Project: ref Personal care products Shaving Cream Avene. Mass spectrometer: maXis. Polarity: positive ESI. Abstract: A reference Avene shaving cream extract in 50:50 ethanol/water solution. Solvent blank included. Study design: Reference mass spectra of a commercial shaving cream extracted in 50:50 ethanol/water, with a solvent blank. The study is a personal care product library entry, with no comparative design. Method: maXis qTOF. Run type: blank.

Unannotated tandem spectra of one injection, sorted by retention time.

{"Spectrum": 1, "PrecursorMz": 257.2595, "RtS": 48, "mz": [197.027, 216.932, 213.931, 237.161, 219.208, 228.983, 211.986, 236.934], "i": [100, 87, 83, 75, 73, 69, 67, 33]}

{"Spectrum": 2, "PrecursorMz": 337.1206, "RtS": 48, "mz": [321.243, 335.268, 335.166, 292.892, 314.135, 191.882, 266.270, 252.917, 198.919, 335.038, 335.118, 335.215, 107.890, 323.761], "i": [100, 57, 52, 49, 46, 44, 44, 43, 41, 40, 40, 35, 34, 6]}

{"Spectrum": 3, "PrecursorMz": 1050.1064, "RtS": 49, "mz": [114.101, 891.757, 129.051, 943.983, 783.796, 747.762, 854.403, 711.732, 790.001, 897.451, 949.673, 1034.833, 943.620, 979.970], "i": [100, 51, 44, 43, 41, 38, 38, 34, 30, 29, 27, 18, 17, 17]}

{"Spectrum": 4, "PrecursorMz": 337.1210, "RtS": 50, "mz": [335.224, 276.165, 139.722, 86.362, 89.806], "i": [100, 81, 76, 71, 43]}

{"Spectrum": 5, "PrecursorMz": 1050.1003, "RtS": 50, "mz": [129.053, 944.021, 306.852, 563.955, 507.848, 96.041, 1005.964, 129.030, 528.869, 854.293, 1005.856, 1006.954, 946.042, 691.108], "i": [100, 47, 46, 36, 31, 31, 28, 27, 26, 24, 23, 23, 20, 19]}

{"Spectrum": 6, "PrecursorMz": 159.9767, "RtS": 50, "mz": [141.958, 82.017, 112.112], "i": [100, 29, 15]}

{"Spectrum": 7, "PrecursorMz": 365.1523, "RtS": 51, "mz": [151.995, 363.223, 239.236, 303.797, 323.253, 363.268, 155.802, 302.156, 311.876], "i": [100, 97, 85, 85, 85, 63, 61, 51, 8]}

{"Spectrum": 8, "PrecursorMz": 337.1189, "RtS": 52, "mz": [335.323, 313.209, 280.230, 319.275, 219.940, 316.916, 280.903, 317.252, 208.796], "i": [100, 68, 66, 61, 58, 53, 48, 47, 10]}

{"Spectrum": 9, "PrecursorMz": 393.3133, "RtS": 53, "mz": [149.025, 348.909, 329.185, 305.130, 336.227, 279.152, 281.243, 355.149, 347.206, 285.176, 310.182, 303.177, 228.890, 286.777], "i": [100, 57, 52, 50, 50, 44, 42, 42, 38, 33, 33, 32, 31, 31]}

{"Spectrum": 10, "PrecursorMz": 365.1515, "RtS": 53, "mz": [361.871, 131.033, 239.095, 363.280, 256.259, 305.251, 303.177, 347.335, 362.943, 289.089, 362.276], "i": [100, 73, 68, 68, 59, 56, 54, 53, 51, 46, 25]}

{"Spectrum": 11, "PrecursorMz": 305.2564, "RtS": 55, "mz": [121.016, 237.133, 192.119, 281.930, 257.090, 113.057, 194.894, 227.883, 114.062], "i": [100, 82, 73, 71, 65, 49, 45, 31, 24]}

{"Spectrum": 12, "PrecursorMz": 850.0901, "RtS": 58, "mz": [807.997, 161.105, 809.012, 544.953, 256.966, 221.957, 638.323, 153.987, 472.971, 163.879, 672.783, 319.946, 245.936, 320.939], "i": [100, 26, 26, 24, 22, 21, 20, 19, 19, 18, 18, 17, 17, 16]}
